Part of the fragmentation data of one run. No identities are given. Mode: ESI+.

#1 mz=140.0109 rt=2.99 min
#	mz	Relative intensity
1	80.022	24
2	80.993	44
3	86.008	18
4	88.989	12
5	97.011	44
6	97.996	16
7	99.002	100
8	101.004	19
9	110.008	17
10	111.003	12
11	119.014	51
12	124.966	61
13	127.000	12

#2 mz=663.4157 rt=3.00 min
#	mz	Relative intensity
1	109.104	15
2	119.085	22
3	133.104	19
4	145.102	20
5	159.119	22
6	172.993	18
7	177.052	21
8	177.097	17
9	205.158	19
10	231.175	22
11	259.207	21
12	603.390	14
13	604.397	13
14	663.415	100

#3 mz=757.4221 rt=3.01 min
#	mz	Relative intensity
1	79.021	46
2	133.101	30
3	173.129	30
4	185.132	34
5	189.165	100
6	201.128	53
7	219.141	31
8	423.273	63
9	423.325	47
10	424.332	30
11	441.341	31
12	573.380	32
13	633.404	90
14	663.415	38

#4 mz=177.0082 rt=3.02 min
#	mz	Relative intensity
1	76.997	10
2	86.003	28
3	86.998	18
4	87.994	8
5	95.009	100
6	96.006	30
7	97.004	10
8	104.015	56
9	105.012	9
10	116.006	27
11	117.004	23
12	118.001	11
13	125.012	9
14	147.007	12

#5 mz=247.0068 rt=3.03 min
#	mz	Relative intensity
1	90.905	8
2	108.914	12
3	125.001	13
4	125.971	15
5	140.996	29
6	143.013	42
7	143.984	26
8	153.897	8
9	159.009	100
10	168.919	31
11	168.994	36
12	171.905	59
13	186.929	65
14	187.003	86

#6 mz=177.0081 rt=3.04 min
#	mz	Relative intensity
1	86.003	36
2	86.993	21
3	87.997	17
4	95.009	100
5	96.005	42
6	97.005	18
7	104.015	71
8	105.013	13
9	116.005	23
10	117.005	19
11	118.001	11
12	125.011	14
13	126.010	11
14	147.005	12

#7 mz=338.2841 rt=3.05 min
#	mz	Relative intensity
1	116.068	8
2	125.102	5
3	142.071	3
4	142.090	8
5	153.124	3
6	154.134	4
7	166.136	10
8	199.970	3
9	215.985	2
10	226.156	37
11	227.157	3
12	228.191	4
13	300.319	2
14	338.280	100

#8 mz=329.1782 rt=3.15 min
#	mz	Relative intensity
1	171.084	8
2	199.075	10
3	209.065	10
4	213.095	7
5	227.069	8
6	239.110	8
7	264.115	7
8	267.103	5
9	269.156	8
10	279.137	5
11	297.150	100
12	298.127	5
13	298.155	16
14	329.175	10

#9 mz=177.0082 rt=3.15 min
#	mz	Relative intensity
1	86.004	42
2	86.994	15
3	95.009	100
4	96.005	32
5	97.005	15
6	104.014	50
7	105.012	15
8	108.996	11
9	116.006	22
10	117.005	17
11	117.997	9
12	125.012	7
13	126.008	9
14	147.007	8

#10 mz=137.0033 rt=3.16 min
#	mz	Relative intensity
1	76.997	12
2	77.968	6
3	77.987	36
4	78.994	6
5	86.004	33
6	86.993	87
7	87.071	5
8	87.997	13
9	95.009	100
10	95.998	80
11	97.004	5
12	104.014	31
13	107.000	4
14	116.006	23

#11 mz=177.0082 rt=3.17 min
#	mz	Relative intensity
1	76.998	6
2	86.003	28
3	86.994	12
4	95.009	100
5	96.007	24
6	97.003	10
7	104.015	28
8	105.012	11
9	116.007	27
10	117.004	19
11	118.001	8
12	125.012	9
13	126.009	10
14	147.007	7

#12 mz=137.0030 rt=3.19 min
#	mz	Relative intensity
1	77.986	34
2	86.002	37
3	86.992	67
4	87.999	8
5	95.009	100
6	95.097	5
7	95.999	93
8	97.004	15
9	104.014	33
10	107.000	7
11	113.020	5
12	116.008	46
13	116.999	5
14	118.950	9

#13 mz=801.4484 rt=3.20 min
#	mz	Relative intensity
1	97.029	29
2	115.038	22
3	119.088	17
4	145.103	25
5	157.049	55
6	175.062	100
7	175.148	39
8	187.151	27
9	189.169	20
10	205.160	29
11	435.331	20
12	645.406	37
13	687.420	28
14	705.430	29

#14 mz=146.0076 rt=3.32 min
#	mz	Relative intensity
1	70.955	31
2	72.929	24
3	77.988	31
4	86.993	100
5	87.996	28
6	90.948	71
7	94.998	40
8	95.008	43
9	97.007	33
10	104.012	41
11	116.005	43
12	116.139	23
13	118.916	25
14	136.925	23

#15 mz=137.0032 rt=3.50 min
#	mz	Relative intensity
1	77.989	27
2	86.005	15
3	86.992	100
4	87.997	13
5	95.009	98
6	95.998	55
7	99.009	16
8	102.953	13
9	104.014	52
10	106.996	8
11	111.854	6
12	116.001	6
13	118.951	8
14	125.014	9

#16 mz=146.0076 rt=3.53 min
#	mz	Relative intensity
1	72.932	11
2	79.020	9
3	86.001	10
4	87.949	13
5	90.947	20
6	95.008	100
7	99.878	9
8	104.015	28
9	107.004	8
10	116.007	28
11	118.974	7
12	120.002	12
13	134.920	19
14	136.937	7

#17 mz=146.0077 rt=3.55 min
#	mz	Relative intensity
1	72.925	21
2	77.988	37
3	86.991	45
4	87.050	22
5	87.911	27
6	90.946	51
7	95.008	79
8	95.027	25
9	96.001	59
10	97.003	21
11	104.016	100
12	116.005	22
13	123.988	28
14	125.012	25

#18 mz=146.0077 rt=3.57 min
#	mz	Relative intensity
1	70.951	21
2	76.993	33
3	86.009	25
4	86.991	38
5	90.949	19
6	94.991	25
7	95.010	100
8	95.999	19
9	104.016	69
10	107.980	19
11	109.966	19
12	117.075	21
13	125.011	18
14	134.923	23

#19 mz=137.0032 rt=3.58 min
#	mz	Relative intensity
1	76.997	9
2	77.986	15
3	78.987	5
4	85.972	4
5	86.003	21
6	86.993	64
7	95.010	100
8	95.092	5
9	95.999	65
10	97.000	8
11	104.016	38
12	107.000	6
13	116.005	20
14	125.011	10

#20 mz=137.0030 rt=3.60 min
#	mz	Relative intensity
1	76.997	7
2	77.987	27
3	85.981	5
4	86.002	33
5	86.993	77
6	95.008	100
7	95.998	71
8	97.000	12
9	99.005	9
10	104.015	38
11	105.013	6
12	108.009	6
13	116.005	5
14	125.012	5

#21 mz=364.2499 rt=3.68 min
#	mz	Relative intensity
1	110.060	3
2	121.100	3
3	123.112	5
4	171.006	3
5	211.139	4
6	212.134	4
7	217.068	4
8	219.183	3
9	221.140	5
10	243.099	3
11	249.166	3
12	262.177	5
13	310.036	4
14	364.246	100

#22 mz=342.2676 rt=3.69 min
#	mz	Relative intensity
1	77.007	11
2	79.056	11
3	81.035	12
4	81.069	100
5	95.085	52
6	96.084	10
7	109.064	15
8	109.102	14
9	121.067	10
10	143.087	14
11	157.100	9
12	193.199	15
13	221.193	17
14	342.268	18

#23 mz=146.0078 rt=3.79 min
#	mz	Relative intensity
1	86.003	41
2	86.993	43
3	87.005	35
4	87.997	17
5	90.947	6
6	95.009	100
7	95.999	14
8	96.997	11
9	97.888	9
10	103.924	11
11	104.013	11
12	117.907	10
13	131.908	10

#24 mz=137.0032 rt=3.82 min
#	mz	Relative intensity
1	73.978	5
2	77.987	24
3	78.981	4
4	86.002	21
5	86.993	48
6	87.926	3
7	87.995	14
8	95.009	100
9	95.999	45
10	97.000	8
11	104.014	22
12	105.003	7
13	116.005	4
14	125.010	4

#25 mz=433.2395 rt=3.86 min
#	mz	Relative intensity
1	81.069	2
2	157.104	2
3	193.105	3
4	195.107	2
5	207.117	2
6	223.149	2
7	225.167	3
8	355.183	2
9	375.228	2
10	397.217	11
11	398.217	3
12	415.226	75
13	416.225	11
14	433.235	100

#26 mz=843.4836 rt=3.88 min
#	mz	Relative intensity
1	415.225	15
2	416.229	3
3	433.236	100
4	434.238	21
5	435.240	3

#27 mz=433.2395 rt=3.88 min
#	mz	Relative intensity
1	115.061	3
2	143.088	2
3	169.098	2
4	170.104	2
5	219.128	2
6	223.148	2
7	238.175	2
8	301.034	2
9	355.190	2
10	397.215	10
11	415.224	66
12	416.185	2
13	416.225	11
14	433.236	100

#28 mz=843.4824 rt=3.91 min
#	mz	Relative intensity
1	117.073	2
2	222.042	2
3	238.174	2
4	397.197	3
5	415.220	14
6	416.215	5
7	433.236	100
8	434.236	27
9	435.235	3
10	459.250	2

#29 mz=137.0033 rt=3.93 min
#	mz	Relative intensity
1	74.014	9
2	76.992	9
3	77.988	19
4	80.010	8
5	86.002	15
6	86.990	32
7	87.064	6
8	87.997	8
9	94.038	7
10	95.010	100
11	95.998	90
12	104.012	100
13	116.005	16
14	117.003	6

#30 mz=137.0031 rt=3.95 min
#	mz	Relative intensity
1	74.023	7
2	76.999	9
3	77.989	36
4	86.003	16
5	86.993	100
6	87.065	9
7	88.002	9
8	95.009	78
9	95.109	7
10	96.001	67
11	97.004	16
12	104.014	50
13	116.004	7
14	128.019	10

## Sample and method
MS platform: Maxis II HD Bruker q-TOF
Run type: standard
Project: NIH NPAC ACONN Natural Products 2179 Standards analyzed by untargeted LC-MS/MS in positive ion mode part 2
